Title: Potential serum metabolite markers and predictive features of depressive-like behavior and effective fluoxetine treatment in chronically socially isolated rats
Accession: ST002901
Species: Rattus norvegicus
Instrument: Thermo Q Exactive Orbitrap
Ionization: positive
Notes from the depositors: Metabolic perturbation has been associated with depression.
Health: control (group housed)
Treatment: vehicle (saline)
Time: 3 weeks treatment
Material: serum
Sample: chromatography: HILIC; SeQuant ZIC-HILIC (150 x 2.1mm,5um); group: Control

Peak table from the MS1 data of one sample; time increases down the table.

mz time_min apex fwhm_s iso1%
191.1022 11.92 3.1e5 20 -
235.0659 11.92 2.5e5 13 -
239.0132 11.92 1.1e5 32 -
83.0516 11.92 8.3e4 46 -
126.0660 11.92 6.3e4 136 -
115.0694 11.92 5.6e4 79 -
192.0370 11.98 6.0e5 13 -
255.9772 11.98 5.8e5 13 -
88.0755 11.98 3.2e5 29 -
130.0613 11.98 1.2e5 33 -
241.0289 11.98 8.8e4 16 -
148.0732 12.03 1.4e6 13 -
117.0656 12.03 1.1e6 13 -
152.0315 12.03 1.0e6 16 -
102.0548 12.03 9.3e5 13 -
79.0429 12.03 8.9e5 10 -
221.1101 12.03 6.4e5 376 11
61.0398 12.03 6.3e5 19 -
125.0708 12.03 2.4e5 13 -
80.0494 12.03 1.9e5 13 -
518.3202 12.03 1.9e5 23 -
304.1492 12.03 1.6e5 10 -
82.0650 12.03 1.5e5 10 -
107.0602 12.03 1.2e5 23 -
242.0216 12.03 1.0e5 13 -
282.1175 12.03 9.4e4 23 -
175.1074 12.03 7.1e4 26 -
163.0306 12.03 6.7e4 19 -
83.0805 12.03 5.8e4 46 -
83.0796 12.03 4.9e4 32 -
149.0264 12.08 8.5e5 16 -
167.0562 12.08 4.0e5 10 -
168.0487 12.08 3.1e5 10 -
318.0640 12.14 1.2e5 10 -
155.0424 12.19 1.4e6 10 -
74.0963 12.19 1.3e6 26 -
87.0551 12.19 1.2e6 13 -
116.0340 12.19 7.1e5 13 -
106.0538 12.19 4.6e5 10 -
74.0236 12.19 3.5e5 16 -
203.1022 12.19 2.3e5 13 -
154.0205 12.19 1.9e5 13 -
134.0576 12.19 1.6e5 10 -
218.0007 12.19 1.5e5 16 -
157.0605 12.19 1.3e5 10 -
544.3385 12.19 1.2e5 72 36
189.0867 12.19 1.2e5 16 -
345.0747 12.19 1.1e5 13 -
124.0886 12.19 9.9e4 16 -
566.3206 12.19 6.9e4 29 -
759.5704 12.19 6.0e4 113 -
780.5491 12.19 5.7e4 16 -
215.1249 12.19 5.1e4 96 -
782.5661 12.19 4.8e4 116 -
251.0996 12.19 4.5e4 33 -
264.1069 12.19 3.2e4 23 -
112.0867 12.19 3.0e4 99 -
83.0444 12.19 2.3e4 69 -
132.0765 12.25 1.4e6 13 4
173.0917 12.25 1.2e6 13 -
150.0758 12.25 1.1e6 13 -
114.0660 12.25 9.8e5 113 -
229.1178 12.25 8.0e5 33 9
84.0806 12.25 6.6e5 29 -
127.0863 12.25 5.4e5 13 -
130.1588 12.25 4.7e5 39 -
277.0376 12.25 4.6e5 13 -
496.3388 12.25 3.8e5 39 23
520.3390 12.25 1.5e5 76 31
158.1173 12.25 1.2e5 72 -
200.9954 12.25 1.1e5 13 -
138.0546 12.25 1.1e5 29 -
92.0463 12.25 1.0e5 16 -
83.0521 12.25 8.3e4 46 -
553.7763 12.25 7.7e4 13 -
380.2549 12.25 7.1e4 96 -
157.0969 12.25 6.7e4 66 -
228.0062 12.25 6.5e4 13 -
82.0416 12.25 6.5e4 155 -
274.0892 12.25 5.9e4 13 -
786.5975 12.25 5.3e4 142 -
140.0704 12.25 4.1e4 86 -
133.0316 12.25 4.0e4 36 -
92.1101 12.25 4.0e4 23 -
205.0411 12.25 3.8e4 106 -
201.1231 12.25 3.5e4 23 -
122.0710 12.25 3.4e4 63 -
152.0258 12.25 3.1e4 29 -
223.1062 12.25 2.8e4 73 -
120.0653 12.30 9.6e5 33 -
74.0600 12.30 7.6e5 33 5
141.1132 12.30 5.2e5 89 8
146.0809 12.30 5.2e5 56 -
90.0912 12.30 5.2e5 45 -
249.1076 12.30 5.1e5 10 -
130.0860 12.30 4.4e5 129 -
166.0860 12.30 2.9e5 108 10
896.4838 12.30 2.7e5 13 109
234.0967 12.30 1.7e5 23 -
252.1072 12.30 1.4e5 23 -
126.0547 12.30 6.3e4 311 -
265.1110 12.30 5.2e4 29 -
238.0863 12.30 4.6e4 29 -
238.1113 12.30 4.5e4 106 -
118.1224 12.30 3.3e4 63 -
366.3356 12.30 3.0e4 29 -
177.1343 12.30 2.7e4 29 -
121.0840 12.30 2.7e4 63 -
139.0550 12.35 6.9e5 13 -
60.0558 12.35 5.2e5 29 -
178.0084 12.35 2.8e5 13 -
199.9903 12.35 1.2e5 13 -
183.0189 12.35 7.1e4 13 -
76.0756 12.35 6.6e4 598 -
103.0864 12.35 3.9e4 275 -
83.0482 12.35 3.3e4 33 -
205.0007 12.35 3.0e4 17 -
332.0942 12.35 2.2e4 16 -
135.0026 12.41 1.3e5 26 -
362.9252 12.41 2.7e4 13 -
165.0099 12.41 2.3e4 59 -
130.1588 12.46 4.8e5 30 -
126.0218 12.46 9.4e4 56 -
331.1103 12.46 9.2e4 33 -
138.0546 12.46 7.8e4 20 -
294.9381 12.46 3.5e4 13 -
273.1075 12.46 3.1e4 26 -
216.9224 12.46 3.0e4 13 -
292.1018 12.46 2.9e4 17 -
180.0653 12.46 2.5e4 36 -
152.1068 12.46 1.9e4 20 -
309.1285 12.52 4.8e5 33 12
164.0915 12.52 3.7e5 13 -
148.0424 12.52 2.3e5 13 -
310.1124 12.52 1.1e5 30 -
291.1177 12.52 5.5e4 30 -
270.9769 12.52 4.5e4 17 -
100.0391 12.52 4.3e4 199 -
353.0920 12.52 3.1e4 20 -
204.1227 12.52 2.8e4 100 -
168.0651 12.52 2.5e4 17 -
256.1749 12.52 2.0e4 20 -
860.4702 12.57 1.6e5 17 40
302.2066 12.57 1.5e5 39 -
107.9667 12.57 2.9e4 33 -
153.1020 12.57 2.0e4 33 -
129.1020 12.63 9.0e5 17 6
113.1071 12.63 6.8e5 17 8
227.0634 12.63 2.2e5 17 -
402.1253 12.63 2.0e5 20 15
188.0551 12.63 1.4e5 10 -
83.0685 12.63 8.2e4 36 -
84.0661 12.63 5.9e4 17 -
406.1328 12.63 5.2e4 17 -
238.1086 12.69 3.6e4 73 -
146.1173 12.69 2.5e4 113 -
70.0651 12.74 1.3e6 10 7
177.1001 12.74 7.1e5 10 -
115.0864 12.74 6.9e5 13 -
200.1025 12.74 5.4e5 10 -
114.0548 12.74 5.2e5 13 -
141.0656 12.74 3.1e5 13 -
160.0733 12.74 2.9e5 13 -
114.0741 12.74 2.4e5 10 -
199.0816 12.74 1.5e5 13 -
181.0582 12.74 1.5e5 17 -
130.0972 12.74 1.5e5 13 -
142.0496 12.74 1.0e5 17 -
522.3546 12.74 5.7e4 103 -
83.0402 12.74 4.8e4 49 -
155.0807 12.74 3.2e4 39 -
783.5681 12.74 3.2e4 120 80
92.0367 12.74 2.6e4 63 -
173.1282 12.74 2.5e4 30 -
214.0583 12.80 9.2e5 13 -
220.0664 12.80 7.4e5 20 7
84.0806 12.80 6.3e5 23 -
120.0653 12.80 5.6e5 36 -
104.0704 12.80 4.6e5 30 -
271.0480 12.80 3.2e5 13 -
82.0480 12.80 3.1e5 156 -
395.1613 12.80 2.6e5 13 -
60.0446 12.80 2.4e5 67 -
153.0633 12.80 1.4e5 13 -
758.5672 12.80 1.2e5 132 -
417.1433 12.80 1.1e5 13 -
139.0863 12.80 5.7e4 23 -
145.9852 12.80 5.0e4 172 -
212.0947 12.80 4.4e4 27 -
114.0679 12.80 3.7e4 43 -
760.5797 12.80 3.7e4 132 -
288.1907 12.80 3.6e4 20 -
167.9981 12.80 2.3e4 23 -
189.0800 12.80 2.3e4 30 -
201.1229 12.80 2.2e4 20 -
202.1223 12.80 2.2e4 30 -
174.1122 12.80 2.1e4 46 -
519.3237 12.80 2.0e4 20 -
288.0739 12.85 2.1e5 17 -
270.0635 12.85 1.8e5 30 -
